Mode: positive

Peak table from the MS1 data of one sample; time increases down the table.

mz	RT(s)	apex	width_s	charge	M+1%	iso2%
702.541	1051	1.3e2	10	-	-	-
624.523	1051	1.1e2	3	-	-	-
499.394	1051	1.0e2	7	-	-	-
569.572	1051	8.8e1	7	-	-	-
612.629	1051	7.1e1	4	-	-	-
663.458	1051	6.3e1	7	-	-	-
291.257	1051	5.6e1	5	-	-	-
744.709	1051	4.8e1	5	-	-	-
349.292	1051	4.7e1	5	-	-	-
685.586	1052	1.5e2	16	-	-	-
712.623	1052	1.5e2	16	-	-	-
527.432	1052	1.3e2	10	-	-	-
692.696	1052	9.8e1	3	-	-	-
519.462	1052	1.6e2	6	-	-	-
491.431	1052	1.5e2	11	-	-	-
612.521	1052	1.4e2	5	-	-	-
696.619	1052	1.2e2	3	-	-	-
420.349	1052	9.9e1	10	-	-	-
744.576	1052	7.1e1	8	-	-	-
556.565	1052	6.8e1	6	-	-	-
533.365	1052	6.4e1	3	-	-	-
458.366	1052	5.8e1	4	-	-	-
514.526	1052	5.6e1	10	-	-	-
658.515	1053	1.5e2	11	-	-	-
712.619	1053	1.4e2	10	-	-	-
514.431	1053	1.2e2	17	-	-	-
569.463	1053	1.2e2	7	-	-	-
610.519	1053	1.1e2	8	-	-	-
696.638	1053	1.1e2	5	-	-	-
611.619	1053	9.9e1	7	-	-	-
486.391	1053	9.7e1	8	-	-	-
704.697	1053	9.3e1	3	-	-	-
704.544	1053	9.1e1	8	-	-	-
398.368	1053	6.7e1	9	-	-	-
424.371	1053	1.5e2	9	-	-	-
541.550	1053	8.8e1	7	-	-	-
689.660	1053	7.9e1	7	-	-	-
460.381	1053	7.8e1	7	-	-	-
381.324	1053	7.2e1	12	-	-	-
554.445	1053	7.0e1	4	-	-	-
749.542	1053	5.5e1	3	-	-	-
787.619	1053	4.8e1	7	-	-	-
567.561	1054	1.5e2	11	-	-	-
516.441	1054	1.3e2	7	-	-	-
425.371	1054	1.1e2	3	-	-	-
727.615	1054	9.8e1	5	-	-	-
568.471	1054	9.6e1	4	-	-	-
725.629	1054	7.5e1	9	-	-	-
497.386	1054	7.1e1	8	-	-	-
513.517	1054	7.0e1	12	-	-	-
786.620	1054	4.9e1	5	-	-	-
498.396	1054	1.5e2	3	-	-	-
477.408	1054	1.4e2	5	-	-	-
703.549	1054	9.7e1	8	-	-	-
697.598	1054	9.5e1	5	-	-	-
645.607	1054	9.1e1	4	-	-	-
426.401	1054	9.1e1	24	-	-	-
500.416	1054	8.8e1	10	-	-	-
555.451	1054	8.8e1	7	-	-	-
691.499	1054	6.0e1	5	-	-	-
430.334	1054	5.6e1	3	-	-	-
694.723	1054	5.5e1	5	-	-	-
906.710	1054	4.9e1	4	-	-	-
336.291	1054	4.8e1	3	-	-	-
638.648	1055	1.5e2	7	-	-	-
726.640	1055	1.1e2	5	-	-	-
702.531	1055	1.0e2	10	-	-	-
528.547	1055	5.6e1	13	-	-	-
834.223	1055	5.2e1	5	-	-	-
621.603	1055	1.6e2	7	-	-	-
523.852	1055	8.3e1	13	-	-	-
570.586	1055	7.3e1	3	-	-	-
705.696	1055	6.1e1	8	-	-	-
399.307	1055	6.1e1	4	-	-	-
539.415	1055	5.4e1	4	-	-	-
610.179	1055	5.3e1	5	-	-	-
500.515	1055	5.1e1	11	-	-	-
635.607	1056	1.5e2	7	-	-	-
498.505	1056	1.1e2	7	-	-	-
675.519	1056	1.0e2	13	-	-	-
497.477	1056	9.5e1	3	-	-	-
704.529	1056	5.9e1	7	-	-	-
482.827	1056	5.9e1	7	-	-	-
232.017	1056	4.9e1	3	-	-	-
920.735	1056	5.5e1	4	-	-	-
773.608	1056	5.3e1	4	-	-	-
512.508	1057	1.5e2	14	-	-	-
415.300	1057	1.1e2	5	-	-	-
313.238	1057	9.8e1	12	-	-	-
733.555	1057	9.6e1	4	-	-	-
371.279	1057	8.6e1	7	-	-	-
663.472	1057	8.2e1	7	-	-	-
229.143	1057	5.0e1	11	-	-	-
877.672	1057	4.0e1	4	-	-	-
489.413	1057	1.1e2	2	-	-	-
446.342	1057	1.1e2	4	-	-	-
724.640	1057	9.0e1	4	-	-	-
672.527	1057	8.5e1	4	-	-	-
667.557	1057	7.4e1	4	-	-	-
380.330	1057	7.3e1	2	-	-	-
790.239	1057	7.0e1	3	-	-	-
745.577	1057	6.8e1	3	-	-	-
584.607	1057	6.5e1	7	-	-	-
432.355	1057	6.1e1	4	-	-	-
749.526	1057	5.3e1	3	-	-	-
429.317	1058	1.2e2	32	-	-	-
643.571	1058	1.2e2	5	-	-	-
653.553	1058	1.1e2	6	-	-	-
677.669	1058	7.6e1	6	-	-	-
621.414	1058	6.0e1	5	-	-	-
653.675	1058	4.4e1	4	-	-	-
443.332	1058	1.2e2	21	-	-	-
533.366	1058	1.2e2	7	-	-	-
217.109	1058	1.1e2	12	-	-	-
703.538	1058	1.0e2	4	-	-	-
704.693	1058	9.8e1	7	-	-	-
385.288	1058	4.9e1	6	-	-	-
359.242	1058	4.7e1	6	-	-	-
603.551	1059	1.4e2	3	-	-	-
619.588	1059	1.4e2	4	-	-	-
700.657	1059	1.2e2	8	-	-	-
669.572	1059	1.1e2	7	-	-	-
637.636	1059	1.0e2	10	-	-	-
647.511	1059	6.8e1	4	-	-	-
627.553	1059	1.3e2	4	-	-	-
726.648	1059	1.0e2	11	-	-	-
460.373	1059	8.1e1	5	-	-	-
681.688	1059	5.4e1	6	-	-	-
403.302	1059	4.9e1	9	-	-	-
539.530	1060	1.5e2	4	-	-	-
612.526	1060	1.5e2	4	-	-	-
513.423	1060	1.3e2	4	-	-	-
721.481	1060	9.6e1	4	-	-	-
394.343	1060	8.6e1	16	-	-	-
368.312	1060	7.8e1	14	-	-	-
719.697	1060	5.6e1	5	-	-	-
495.361	1060	4.2e1	5	-	-	-
666.673	1060	1.3e2	8	-	-	-
429.315	1060	1.1e2	7	-	-	-
647.623	1060	1.1e2	4	-	-	-
448.386	1060	1.1e2	21	-	-	-
511.397	1060	5.9e1	3	-	-	-
418.326	1060	5.0e1	5	-	-	-
668.597	1061	1.3e2	8	-	-	-
488.412	1061	1.3e2	15	-	-	-
701.553	1061	1.1e2	5	-	-	-
705.523	1061	9.6e1	4	-	-	-
683.574	1061	9.3e1	6	-	-	-
679.683	1061	7.6e1	4	-	-	-
714.568	1061	7.5e1	5	-	-	-
920.712	1061	5.6e1	5	-	-	-
652.651	1061	1.5e2	6	-	-	-
511.494	1061	1.3e2	10	-	-	-
657.561	1061	1.3e2	7	-	-	-
690.670	1061	1.3e2	11	-	-	-
728.599	1061	1.3e2	4	-	-	-
595.481	1061	1.1e2	9	-	-	-
540.438	1061	1.0e2	7	-	-	-
474.388	1061	9.2e1	3	-	-	-
711.601	1061	8.5e1	6	-	-	-
420.344	1061	8.4e1	7	-	-	-
500.514	1061	5.7e1	5	-	-	-
714.657	1062	1.1e2	5	-	-	-
740.650	1062	1.0e2	9	-	-	-
737.571	1062	1.0e2	2	-	-	-
434.363	1062	9.7e1	4	-	-	-
716.690	1062	8.3e1	8	-	-	-
432.347	1062	7.5e1	4	-	-	-
581.466	1062	7.0e1	4	-	-	-
660.494	1062	6.8e1	3	-	-	-
398.366	1062	6.6e1	8	-	-	-
392.314	1062	5.9e1	7	-	-	-
424.375	1062	1.6e2	7	-	-	-
640.550	1062	1.5e2	4	-	-	-
499.404	1062	1.4e2	18	-	-	-
677.658	1062	1.1e2	4	-	-	-
417.312	1062	1.0e2	9	-	-	-
717.567	1062	8.1e1	4	-	-	-
567.453	1062	7.5e1	8	-	-	-
469.349	1062	6.6e1	4	-	-	-
731.585	1062	6.4e1	6	-	-	-
444.342	1062	6.2e1	11	-	-	-
598.630	1062	5.9e1	6	-	-	-
774.607	1062	5.3e1	5	-	-	-
424.369	1063	1.6e2	8	-	-	-
626.550	1063	1.5e2	6	-	-	-
597.502	1063	1.3e2	8	-	-	-
598.521	1063	1.3e2	3	-	-	-
686.638	1063	1.3e2	5	-	-	-
703.555	1063	1.2e2	5	-	-	-
273.171	1063	1.2e2	46	-	-	-
649.638	1063	1.1e2	12	-	-	-
732.605	1063	1.1e2	7	-	-	-
746.573	1063	1.0e2	5	-	-	-
486.400	1063	9.4e1	9	-	-	-
471.371	1063	8.0e1	6	-	-	-
790.593	1063	7.1e1	4	-	-	-
719.539	1063	6.7e1	5	-	-	-
688.515	1063	5.6e1	4	-	-	-
385.354	1063	4.7e1	5	-	-	-
467.423	1063	1.5e2	10	-	-	-
654.584	1063	1.4e2	7	-	-	-
623.625	1063	1.2e2	5	-	-	-
380.325	1063	9.9e1	7	-	-	-
611.499	1063	9.5e1	4	-	-	-
393.322	1063	8.9e1	6	-	-	-
707.493	1063	7.2e1	6	-	-	-
619.443	1063	7.2e1	3	-	-	-
542.563	1063	5.9e1	11	-	-	-
528.550	1063	5.8e1	6	-	-	-
513.415	1064	1.5e2	7	-	-	-
682.616	1064	1.3e2	10	-	-	-
631.584	1064	1.2e2	10	-	-	-
422.366	1064	1.2e2	4	-	-	-
541.443	1064	1.1e2	10	-	-	-
702.679	1064	1.1e2	9	-	-	-
665.671	1064	8.9e1	4	-	-	-
456.442	1064	8.3e1	4	-	-	-
625.635	1064	7.3e1	7	-	-	-
610.187	1064	6.6e1	10	-	-	-
775.587	1064	5.9e1	4	-	-	-
797.627	1064	5.7e1	3	-	-	-
822.688	1064	5.7e1	4	-	-	-
587.517	1064	1.5e2	24	-	-	-
658.507	1064	1.4e2	9	-	-	-
501.405	1064	1.4e2	6	-	-	-
502.429	1064	1.3e2	26	-	-	-
652.559	1064	1.2e2	2	-	-	-
431.336	1064	1.2e2	26	-	-	-
435.367	1064	1.1e2	12	-	-	-
669.577	1064	1.0e2	5	-	-	-
434.370	1064	1.0e2	10	-	-	-
659.525	1064	9.3e1	4	-	-	-
689.665	1064	8.3e1	9	-	-	-
553.442	1064	8.0e1	5	-	-	-
681.562	1064	7.2e1	4	-	-	-
744.723	1064	5.3e1	7	-	-	-
908.714	1064	5.2e1	5	-	-	-
382.337	1064	4.3e1	4	-	-	-
543.454	1065	1.6e2	4	-	-	-
599.510	1065	1.5e2	24	-	-	-
609.602	1065	1.5e2	8	-	-	-
627.541	1065	1.4e2	7	-	-	-
407.336	1065	1.4e2	40	-	-	-
621.602	1065	1.4e2	6	-	-	-
459.353	1065	1.3e2	9	-	-	-
498.501	1065	1.2e2	5	-	-	-
501.413	1065	1.2e2	15	-	-	-
652.662	1065	1.2e2	4	-	-	-
655.570	1065	1.2e2	6	-	-	-
639.545	1065	1.1e2	6	-	-	-
446.356	1065	9.6e1	4	-	-	-
425.378	1065	9.3e1	11	-	-	-
616.461	1065	8.8e1	7	-	-	-
651.660	1065	8.6e1	8	-	-	-
426.401	1065	8.2e1	5	-	-	-
381.328	1065	5.8e1	6	-	-	-
816.639	1065	5.7e1	5	-	-	-
481.444	1065	1.6e2	32	-	-	-
512.412	1065	1.5e2	23	-	-	-
366.321	1065	1.5e2	11	-	-	-
527.436	1065	1.4e2	5	-	-	-
643.557	1065	1.4e2	6	-	-	-
439.398	1065	1.2e2	11	-	-	-
726.622	1065	1.2e2	4	1	70	-
423.356	1065	1.1e2	6	-	-	-
500.412	1065	1.0e2	7	-	-	-
525.411	1065	7.8e1	4	-	-	-
367.317	1065	7.7e1	8	-	-	-
511.387	1065	7.1e1	3	-	-	-
703.685	1065	6.9e1	4	-	-	-
412.388	1065	6.8e1	11	-	-	-
570.590	1065	6.5e1	2	-	-	-
647.499	1065	6.3e1	3	-	-	-
482.823	1065	5.7e1	12	-	-	-
487.390	1066	1.6e2	4	-	-	-
451.400	1066	1.6e2	8	-	-	-
421.351	1066	1.6e2	29	-	-	-
476.413	1066	1.6e2	8	-	-	-
468.444	1066	1.6e2	4	-	-	-
613.531	1066	1.4e2	7	-	-	-
596.509	1066	1.4e2	2	-	-	-
447.361	1066	1.4e2	17	-	-	-
411.361	1066	1.2e2	14	-	-	-
437.381	1066	1.2e2	7	-	-	-
470.457	1066	9.3e1	6	-	-	-
484.485	1066	9.0e1	11	-	-	-
391.295	1066	8.6e1	13	-	-	-
322.297	1066	8.4e1	9	-	-	-
427.391	1066	7.0e1	13	-	-	-
432.343	1066	6.9e1	4	-	-	-
418.334	1066	5.4e1	5	-	-	-
617.564	1067	1.6e2	3	-	-	-
629.545	1067	1.5e2	9	-	-	-
453.412	1067	1.5e2	30	-	-	-
635.624	1067	1.5e2	5	-	-	-
702.545	1067	1.4e2	6	-	-	-
597.493	1067	1.2e2	3	-	-	-
703.549	1067	1.2e2	4	-	-	-
661.633	1067	1.0e2	4	-	-	-
746.563	1067	1.0e2	4	-	-	-
457.348	1067	8.9e1	12	-	-	-
713.611	1067	8.8e1	4	-	-	-
567.459	1067	8.4e1	4	-	-	-
379.307	1067	8.1e1	2	-	-	-
906.716	1067	7.6e1	5	-	-	-
694.708	1067	7.4e1	5	-	-	-
543.447	1067	1.6e2	8	-	-	-
409.352	1067	1.4e2	30	-	-	-
433.347	1067	1.4e2	25	-	-	-
515.424	1067	1.3e2	9	-	-	-
511.498	1067	1.2e2	5	-	-	-
527.538	1067	6.7e1	14	-	-	-
633.608	1068	1.2e2	7	-	-	-
645.618	1068	8.8e1	3	-	-	-
445.799	1069	1.1e2	4	-	-	-
416.795	1069	8.6e1	3	-	-	-
291.860	1069	1.5e2	3	-	-	-
421.798	1069	1.2e2	4	-	-	-
521.689	1069	1.1e2	2	-	-	-
124.965	1069	9.2e1	3	-	-	-
270.893	1070	1.3e2	7	-	-	-
332.878	1070	9.3e1	3	-	-	-
165.993	1070	6.2e1	4	-	-	-
418.787	1070	5.4e1	4	-	-	-
103.962	1070	1.4e2	3	-	-	-
137.970	1070	6.0e1	5	-	-	-
156.975	1071	1.0e2	8	-	-	-
195.998	1071	6.0e1	4	-	-	-
289.863	1071	1.2e2	4	-	-	-
153.001	1071	4.3e1	4	-	-	-
112.966	1072	5.2e1	3	-	-	-
158.008	1072	1.4e2	13	-	-	-
241.890	1072	1.2e2	6	1	27	-
248.862	1072	3.8e1	5	-	-	-
153.957	1073	1.6e2	9	-	-	-
277.867	1073	1.3e2	7	-	-	-
171.997	1073	1.1e2	15	-	-	-
140.964	1073	6.2e1	15	-	-	-
109.024	1073	5.7e1	11	-	-	-
153.006	1073	5.3e1	6	-	-	-
194.983	1073	5.0e1	5	-	-	-
306.873	1073	4.6e1	3	-	-	-
330.882	1073	4.1e1	3	-	-	-
359.807	1073	3.8e1	5	-	-	-
297.884	1074	1.6e2	7	1	34	-
130.013	1074	8.9e1	9	-	-	-
296.872	1074	8.2e1	5	-	-	-
305.880	1074	6.1e1	5	-	-	-
275.891	1074	1.2e2	14	-	-	-
260.886	1074	5.5e1	4	-	-	-
371.799	1074	5.5e1	6	-	-	-
129.964	1074	4.1e1	5	-	-	-
262.873	1074	3.7e1	8	-	-	-
263.872	1075	6.9e1	13	-	-	-
155.995	1075	6.8e1	5	-	-	-
152.960	1075	6.0e1	6	-	-	-
201.000	1075	6.0e1	5	-	-	-
406.790	1075	5.5e1	7	-	-	-
163.996	1075	5.1e1	10	-	-	-
102.017	1075	5.0e1	20	-	-	-
525.710	1075	3.4e1	6	-	-	-
147.974	1075	1.3e2	9	-	-	-
304.893	1075	1.1e2	14	-	-	-
110.523	1075	9.9e1	13	-	-	-
271.892	1075	5.5e1	7	-	-	-
246.942	1075	3.5e1	5	-	-	-
408.789	1076	1.5e2	14	-	-	-
169.983	1076	9.8e1	16	-	-	-
254.865	1076	9.2e1	13	-	-	-
138.999	1076	6.6e1	7	-	-	-
453.782	1076	6.5e1	6	-	-	-
314.887	1076	3.8e1	5	-	-	-
302.898	1076	3.4e1	5	-	-	-
597.647	1076	4.1e1	7	-	-	-
276.902	1077	7.0e1	3	-	-	-
512.815	1077	4.1e1	11	-	-	-
142.967	1078	1.6e2	20	-	-	-
285.894	1078	9.4e1	8	-	-	-
247.948	1078	7.8e1	13	-	-	-
254.862	1078	7.8e1	5	-	-	-
180.993	1078	5.3e1	10	-	-	-
201.004	1078	4.9e1	3	-	-	-
361.793	1078	4.4e1	6	-	-	-
363.792	1079	1.6e2	15	1	17	18
126.974	1079	4.7e1	7	-	-	-
165.992	1079	3.5e1	11	-	-	-
247.871	1079	3.9e1	5	-	-	-
126.970	1080	5.0e1	12	-	-	-
131.976	1080	4.2e1	13	-	-	-
275.895	1080	8.0e1	4	-	-	-
271.898	1080	4.3e1	6	-	-	-
201.001	1080	4.2e1	5	-	-	-
361.800	1080	4.1e1	10	-	-	-
288.894	1081	8.0e1	10	-	-	-
481.724	1081	4.8e1	8	-	-	-
262.868	1081	3.6e1	6	-	-	-
114.970	1081	1.4e2	23	-	-	-
318.795	1081	7.1e1	7	-	-	-
509.709	1081	5.0e1	10	-	-	-
